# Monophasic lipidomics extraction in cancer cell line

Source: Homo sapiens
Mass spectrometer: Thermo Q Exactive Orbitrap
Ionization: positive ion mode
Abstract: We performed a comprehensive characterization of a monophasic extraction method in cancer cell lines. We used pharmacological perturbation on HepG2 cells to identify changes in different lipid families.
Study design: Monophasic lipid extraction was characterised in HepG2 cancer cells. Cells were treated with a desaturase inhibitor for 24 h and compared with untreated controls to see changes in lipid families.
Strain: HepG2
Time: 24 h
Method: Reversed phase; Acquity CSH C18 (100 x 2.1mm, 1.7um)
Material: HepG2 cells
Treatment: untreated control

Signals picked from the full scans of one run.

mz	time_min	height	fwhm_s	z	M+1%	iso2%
679.433	9.97	2.3e5	8	1	43	-
1033.572	9.97	2.2e5	4	1	50	-
616.603	9.97	2.1e5	7	1	52	-
813.685	9.98	4.6e6	8	1	52	14
1154.762	9.98	3.7e5	6	1	66	30
1159.720	9.98	2.3e5	7	1	72	-
932.705	10.00	1.9e6	4	1	52	18
954.687	10.00	9.5e5	4	1	55	20
848.616	10.00	7.1e5	9	1	56	23
844.610	10.00	6.8e5	15	1	48	16
914.527	10.00	5.4e5	18	1	57	16
832.611	10.00	2.1e5	11	1	66	-
798.639	10.01	2.1e6	7	-	-	-
782.652	10.01	1.3e6	5	1	53	-
795.635	10.01	1.1e6	5	1	51	13
893.613	10.01	8.1e5	5	1	60	25
572.526	10.01	4.6e5	5	1	34	-
805.680	10.01	4.5e5	5	1	52	-
577.481	10.01	3.6e5	5	1	45	-
1124.768	10.01	3.6e5	5	1	57	-
986.713	10.01	3.0e5	4	1	55	-
915.594	10.01	2.6e5	5	1	52	-
622.651	10.01	2.4e5	9	-	-	-
964.730	10.02	5.0e5	4	1	59	-
1146.751	10.02	2.4e5	4	1	54	-
828.649	10.03	5.2e6	7	1	49	15
772.623	10.03	4.1e6	6	-	-	-
1070.704	10.03	3.1e6	5	1	64	24
990.747	10.03	2.4e6	5	1	60	19
1012.728	10.03	1.4e6	5	1	60	21
1114.668	10.03	1.3e6	5	1	62	24
1092.686	10.03	6.8e5	5	1	65	26
972.735	10.03	3.9e5	5	1	65	-
734.571	10.05	2.0e6	8	1	46	12
1146.329	10.05	5.5e5	4	1	106	102
823.641	10.06	6.0e5	5	-	-	-
756.554	10.06	4.0e5	7	1	45	-
825.686	10.07	2.4e6	6	1	54	18
668.620	10.07	4.2e5	8	1	49	-
804.592	10.07	3.4e6	5	1	52	17
